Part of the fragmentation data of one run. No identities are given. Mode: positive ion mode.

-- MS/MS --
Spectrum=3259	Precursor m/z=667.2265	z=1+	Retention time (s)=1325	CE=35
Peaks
570.059;100,
543.161;41,
487.406;33,
632.074;25,
461.853;21,
555.233;17,
650.353;16,
325.226;15,
259.780;11,
332.932;10,
320.721;10,
486.303;10,
649.130;8,
613.888;6,
619.896;5

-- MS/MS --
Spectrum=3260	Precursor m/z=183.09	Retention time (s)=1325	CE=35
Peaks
164.882;100,
146.919;54,
141.904;45,
128.940;13,
165.990;3,
110.924;2,
136.978;2

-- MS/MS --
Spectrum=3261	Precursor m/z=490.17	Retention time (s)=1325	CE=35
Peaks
328.113;100,
191.094;57,
440.834;53,
148.001;52,
353.361;33,
481.261;31,
401.400;27,
347.203;24,
472.467;24,
369.809;23,
342.330;21,
309.025;14,
360.218;14,
329.965;14,
268.012;13,
163.125;12,
358.167;10,
326.716;9,
454.238;7

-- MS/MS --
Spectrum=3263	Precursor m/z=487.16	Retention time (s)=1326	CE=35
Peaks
324.905;100,
389.191;27,
401.041;22,
227.154;21,
469.091;21,
449.211;10,
478.942;8,
432.658;7,
278.262;6,
322.011;6,
451.399;5,
307.133;5,
396.945;5,
293.299;4,
441.002;4,
277.179;4,
423.032;4,
407.817;3,
367.023;3,
271.318;1

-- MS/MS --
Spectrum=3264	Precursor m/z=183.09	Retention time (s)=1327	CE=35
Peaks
164.951;100,
141.904;44,
146.949;35,
128.932;6,
166.062;2,
154.950;1

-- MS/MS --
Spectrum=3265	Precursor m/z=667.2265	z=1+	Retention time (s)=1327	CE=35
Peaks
624.980;100,
548.042;100,
325.208;98,
453.221;23

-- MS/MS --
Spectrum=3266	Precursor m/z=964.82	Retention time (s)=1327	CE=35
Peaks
563.164;100,
871.933;50,
635.611;28,
795.076;23

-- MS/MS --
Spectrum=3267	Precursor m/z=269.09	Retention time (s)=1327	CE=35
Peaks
136.957;100,
251.056;49,
222.857;10,
233.088;6,
211.166;3,
255.740;3,
179.923;3,
227.276;3,
132.041;2,
183.959;2,
147.029;2,
253.062;2,
114.882;2,
94.914;1

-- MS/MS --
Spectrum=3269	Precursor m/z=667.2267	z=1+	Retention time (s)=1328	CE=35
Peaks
486.711;100,
324.756;44,
621.146;39,
650.105;32,
568.607;26,
648.505;25,
623.323;24,
566.126;21,
503.279;21,
271.137;20,
569.302;10,
625.730;8,
349.200;7

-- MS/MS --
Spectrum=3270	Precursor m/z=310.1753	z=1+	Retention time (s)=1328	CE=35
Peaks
214.061;100,
213.059;73,
196.060;49,
195.013;19,
125.882;15,
126.925;7,
116.016;7,
97.923;4,
293.001;4,
117.069;2,
265.253;2,
182.084;2,
267.276;1

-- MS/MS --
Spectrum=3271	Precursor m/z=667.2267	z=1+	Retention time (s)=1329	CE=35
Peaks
347.952;100,
605.257;93,
488.124;70,
487.471;67,
182.960;37,
649.419;33,
651.654;32,
608.121;26,
405.893;15

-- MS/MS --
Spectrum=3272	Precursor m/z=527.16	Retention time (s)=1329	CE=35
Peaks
365.185;100,
347.109;64,
467.304;31,
305.244;15,
509.029;13,
407.251;7,
468.298;7,
510.092;4,
185.109;3,
366.130;2,
452.905;2,
398.055;2,
240.124;2,
501.065;2,
328.148;1,
390.740;1,
259.135;1,
451.354;1,
439.075;1

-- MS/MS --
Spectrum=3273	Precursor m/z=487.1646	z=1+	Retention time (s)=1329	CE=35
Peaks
324.969;100,
432.981;28,
441.457;22,
358.256;14,
270.948;14,
397.198;13,
469.502;12,
381.944;11,
478.420;11,
468.478;11,
337.118;10,
388.907;9,
457.389;8,
322.201;7,
371.251;7,
378.810;7,
184.109;7,
372.307;6,
339.107;5,
226.952;5,
144.840;4,
306.899;4,
199.215;3,
286.279;3,
398.977;3,
451.478;3,
289.219;3,
470.151;2

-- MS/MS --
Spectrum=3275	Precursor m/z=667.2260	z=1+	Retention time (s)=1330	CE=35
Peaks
619.443;100,
649.992;75,
538.225;52,
570.149;37,
630.861;36,
497.006;33,
510.445;28,
569.309;22,
611.186;19,
649.147;16

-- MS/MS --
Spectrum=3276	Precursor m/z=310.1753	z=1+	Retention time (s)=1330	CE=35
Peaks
214.078;100,
213.102;71,
196.081;47,
194.967;38,
126.931;12,
115.958;6,
97.948;3,
168.122;3,
293.103;3,
117.076;2,
167.099;2

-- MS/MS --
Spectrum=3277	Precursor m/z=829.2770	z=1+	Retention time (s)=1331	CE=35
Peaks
595.357;100,
768.867;41,
678.999;23,
791.415;23,
811.632;21,
324.719;21,
285.131;17,
596.226;14

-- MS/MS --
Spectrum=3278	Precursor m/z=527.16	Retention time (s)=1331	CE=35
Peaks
365.152;100,
347.215;71,
467.313;44,
366.132;12,
509.158;9,
474.364;8,
430.930;8,
468.273;7,
337.284;6,
380.050;6,
490.843;5,
203.248;5,
407.234;4,
510.192;3,
396.873;3

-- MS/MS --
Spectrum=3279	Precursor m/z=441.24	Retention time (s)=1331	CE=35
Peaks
310.156;100,
279.059;11,
423.095;10,
260.951;5,
425.754;4,
400.037;2,
325.391;2,
394.944;2,
343.148;2,
384.387;1,
317.294;1,
397.207;1,
367.210;1

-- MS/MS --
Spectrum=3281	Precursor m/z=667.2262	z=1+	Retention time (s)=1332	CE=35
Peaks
649.114;100,
609.955;58,
487.107;53,
513.344;33,
453.488;32,
650.340;19,
647.960;19,
569.058;13,
562.176;13,
403.225;9,
613.153;8,
635.436;8,
507.227;7

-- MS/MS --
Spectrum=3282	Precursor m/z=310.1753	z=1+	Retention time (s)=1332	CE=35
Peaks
214.091;100,
213.087;81,
196.031;55,
195.000;42,
125.850;20,
126.944;10,
115.969;9,
116.975;3,
181.889;3,
167.143;3,
168.114;2,
97.948;2,
293.266;2,
98.966;1

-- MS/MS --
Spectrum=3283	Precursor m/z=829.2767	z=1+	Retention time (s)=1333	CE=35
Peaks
730.801;100,
682.034;38,
688.154;30

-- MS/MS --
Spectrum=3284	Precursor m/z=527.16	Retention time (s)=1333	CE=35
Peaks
365.127;100,
347.233;91,
467.184;37,
509.114;21,
366.254;14,
305.146;6,
468.202;6,
202.993;3,
439.270;3,
406.438;2,
435.798;2,
251.007;2

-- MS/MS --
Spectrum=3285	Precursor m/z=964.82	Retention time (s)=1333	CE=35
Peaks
686.862;100,
520.001;60,
949.725;26

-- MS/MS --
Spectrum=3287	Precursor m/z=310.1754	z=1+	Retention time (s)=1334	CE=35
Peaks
213.097;100,
195.016;51,
125.900;14,
115.973;6,
167.112;2,
97.965;2

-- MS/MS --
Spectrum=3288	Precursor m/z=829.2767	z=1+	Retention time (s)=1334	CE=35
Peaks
811.048;100,
478.161;54

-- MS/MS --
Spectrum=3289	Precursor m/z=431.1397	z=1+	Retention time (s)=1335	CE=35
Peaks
136.981;100,
266.089;19,
333.094;14,
377.186;14,
374.400;8,
378.322;8,
301.309;8,
294.250;7,
413.166;5,
304.897;5,
335.317;5,
124.093;5,
285.190;4,
371.013;3,
420.783;2,
194.079;2

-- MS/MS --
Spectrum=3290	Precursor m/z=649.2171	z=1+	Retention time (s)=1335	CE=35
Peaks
559.205;100,
324.496;91,
597.165;47

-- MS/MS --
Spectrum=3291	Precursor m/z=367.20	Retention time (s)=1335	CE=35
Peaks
213.038;100,
252.149;52,
350.118;21,
155.068;11,
349.115;9,
331.126;6,
205.068;5,
307.225;4,
302.969;4,
322.040;3,
356.359;3,
286.196;3,
186.884;2,
339.041;2,
202.877;2,
343.225;2,
200.221;2,
137.081;2,
224.009;2,
320.933;1,
115.949;1,
297.953;1

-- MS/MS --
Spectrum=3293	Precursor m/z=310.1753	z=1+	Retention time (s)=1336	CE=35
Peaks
213.044;100,
195.009;49,
125.910;15,
116.005;5,
98.010;2,
167.057;2,
292.275;1

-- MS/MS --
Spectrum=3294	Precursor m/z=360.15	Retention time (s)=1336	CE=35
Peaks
324.958;100,
342.792;16,
341.922;8,
162.958;4,
288.946;3,
351.163;1,
308.026;1,
299.068;1

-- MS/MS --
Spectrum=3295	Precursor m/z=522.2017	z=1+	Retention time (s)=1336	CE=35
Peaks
504.613;100,
486.738;87,
324.855;65,
391.403;31,
288.251;12,
478.247;9,
497.707;7,
450.196;6,
485.861;5,
366.071;5,
357.093;4,
343.234;4,
430.720;4,
519.431;4,
450.923;3,
375.138;3,
294.105;2,
385.198;2,
476.477;2,
330.094;1

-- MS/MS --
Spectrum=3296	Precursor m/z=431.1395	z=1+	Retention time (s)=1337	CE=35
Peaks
136.857;100,
316.956;55,
352.339;24,
413.363;15,
301.991;13,
286.206;13,
216.980;5

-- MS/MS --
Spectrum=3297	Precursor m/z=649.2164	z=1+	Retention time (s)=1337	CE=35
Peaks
550.921;100,
486.444;77,
583.185;62,
529.333;42,
501.963;34,
402.960;26,
254.730;18,
325.169;18,
559.195;16

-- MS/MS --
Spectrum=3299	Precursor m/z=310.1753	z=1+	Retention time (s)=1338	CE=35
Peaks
213.085;100,
194.955;54,
125.935;15,
116.035;6,
97.946;2,
167.053;2,
292.199;1

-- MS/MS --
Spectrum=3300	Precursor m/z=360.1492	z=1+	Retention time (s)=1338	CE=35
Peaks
324.920;100,
342.101;11,
342.987;10,
351.390;4,
288.872;3,
180.816;2,
145.062;2,
303.796;2,
306.977;1,
200.171;1,
316.146;1

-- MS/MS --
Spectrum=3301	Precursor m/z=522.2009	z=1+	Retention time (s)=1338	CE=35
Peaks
486.946;100,
325.046;80,
504.214;54,
504.933;25,
486.085;24,
484.124;16,
342.913;6,
424.141;6,
422.789;4,
267.865;4,
360.237;3,
506.249;3,
392.185;2,
386.039;2,
342.161;2,
378.122;2,
307.175;2,
180.128;2,
300.228;2,
407.320;2,
283.163;2,
393.175;1,
288.959;1,
344.212;1,
217.005;1,
282.179;1

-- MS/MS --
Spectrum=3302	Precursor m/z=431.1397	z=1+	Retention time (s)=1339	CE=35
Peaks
137.028;100,
413.113;26,
397.468;22,
316.263;12,
412.327;11,
358.865;11,
419.420;9,
395.082;7,
369.844;6,
271.958;3,
425.302;3,
414.054;3,
400.137;3,
222.031;3,
333.233;2,
311.229;2,
367.032;2,
298.765;2,
199.048;2,
249.047;2,
389.409;1,
240.300;1,
301.066;1,
293.950;1,
302.053;1

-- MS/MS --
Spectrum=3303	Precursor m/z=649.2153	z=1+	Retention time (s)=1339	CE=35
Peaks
577.601;100,
601.374;51,
590.758;47,
551.028;46,
630.929;44,
455.939;33,
635.463;23,
430.204;19,
631.605;11

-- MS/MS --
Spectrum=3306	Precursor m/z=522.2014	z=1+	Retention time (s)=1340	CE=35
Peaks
486.929;100,
486.195;44,
504.352;40,
325.201;24,
503.751;21,
504.978;19,
510.064;10,
342.764;9,
419.306;6,
393.010;4,
424.126;4,
407.363;4,
501.909;3,
349.288;3,
261.315;3,
438.448;3,
410.442;3,
163.042;3,
376.003;2,
475.650;2,
165.874;2,
408.703;2,
241.139;1,
310.019;1,
431.882;1

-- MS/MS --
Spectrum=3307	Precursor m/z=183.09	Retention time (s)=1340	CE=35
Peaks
164.913;100,
146.866;56,
141.865;43,
128.974;11,
166.053;3

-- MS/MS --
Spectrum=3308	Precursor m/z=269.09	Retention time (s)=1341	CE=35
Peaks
136.996;100,
251.155;27,
260.098;9,
223.012;5,
227.005;4,
156.148;4,
233.070;3,
224.921;2,
241.228;2,
180.916;2,
195.176;2,
228.073;2,
210.967;2,
139.018;1,
137.981;1,
96.873;1

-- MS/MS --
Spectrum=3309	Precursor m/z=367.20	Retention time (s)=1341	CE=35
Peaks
213.071;100,
252.168;64,
350.101;18,
349.055;12,
307.115;7,
155.034;6,
357.753;5,
224.072;4,
356.807;4,
325.934;4,
337.048;3,
254.066;2,
251.129;2,
316.762;2,
126.942;2,
182.932;2,
204.978;1,
268.733;1,
277.125;1,
298.202;1,
264.867;1,
344.037;1,
210.027;1

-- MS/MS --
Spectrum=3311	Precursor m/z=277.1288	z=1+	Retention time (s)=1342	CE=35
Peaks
259.111;100,
231.127;77,
155.995;12,
215.060;12,
109.983;11,
192.139;8,
235.273;8,
137.848;3,
236.029;2,
80.917;1,
92.937;1

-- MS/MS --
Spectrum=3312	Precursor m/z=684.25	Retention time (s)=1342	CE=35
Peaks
662.019;100,
528.133;53,
415.399;45,
667.339;42,
648.610;33,
647.690;23,
580.039;22,
538.277;21,
624.360;20,
324.934;18,
343.413;12

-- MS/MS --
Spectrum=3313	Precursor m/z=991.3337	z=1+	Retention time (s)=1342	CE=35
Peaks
867.509;100,
847.099;50,
647.569;29,
855.575;21,
340.849;10,
481.052;9

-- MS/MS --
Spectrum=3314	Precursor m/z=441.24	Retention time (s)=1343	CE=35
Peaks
310.174;100,
422.882;18,
261.053;4,
399.971;2,
420.345;2,
325.234;2,
132.138;2,
418.153;1,
384.119;1,
379.850;1,
335.005;1,
343.064;1

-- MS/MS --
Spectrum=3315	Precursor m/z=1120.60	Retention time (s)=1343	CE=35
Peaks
834.643;100,
635.602;27,
911.333;17,
797.880;5

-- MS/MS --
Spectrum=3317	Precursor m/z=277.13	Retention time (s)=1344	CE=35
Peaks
259.087;100,
231.142;78,
109.989;10,
155.992;10,
235.225;7,
215.186;7,
192.068;7,
137.960;5,
210.062;2,
241.100;2,
213.143;2,
160.102;1,
217.141;1

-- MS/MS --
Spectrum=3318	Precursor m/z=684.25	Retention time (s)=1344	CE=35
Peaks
393.150;100,
586.585;99,
648.940;50,
486.694;41,
666.710;36,
564.151;14

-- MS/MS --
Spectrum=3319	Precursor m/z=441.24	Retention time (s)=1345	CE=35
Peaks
310.186;100,
400.030;17,
423.126;15,
279.097;7,
260.939;4,
327.295;4,
385.437;4,
253.116;4,
324.926;3,
394.906;3,
405.095;3,
326.311;3,
334.972;3,
431.808;3,
148.183;2,
353.260;2,
389.138;2,
362.238;1,
191.141;1

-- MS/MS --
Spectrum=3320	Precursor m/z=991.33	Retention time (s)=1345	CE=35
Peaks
984.842;100,
972.641;39,
865.617;24,
954.970;12

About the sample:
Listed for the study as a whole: food metagenome, blank sample
Instrument: LTQ-FT (Thermo Fisher Scientific)
Sample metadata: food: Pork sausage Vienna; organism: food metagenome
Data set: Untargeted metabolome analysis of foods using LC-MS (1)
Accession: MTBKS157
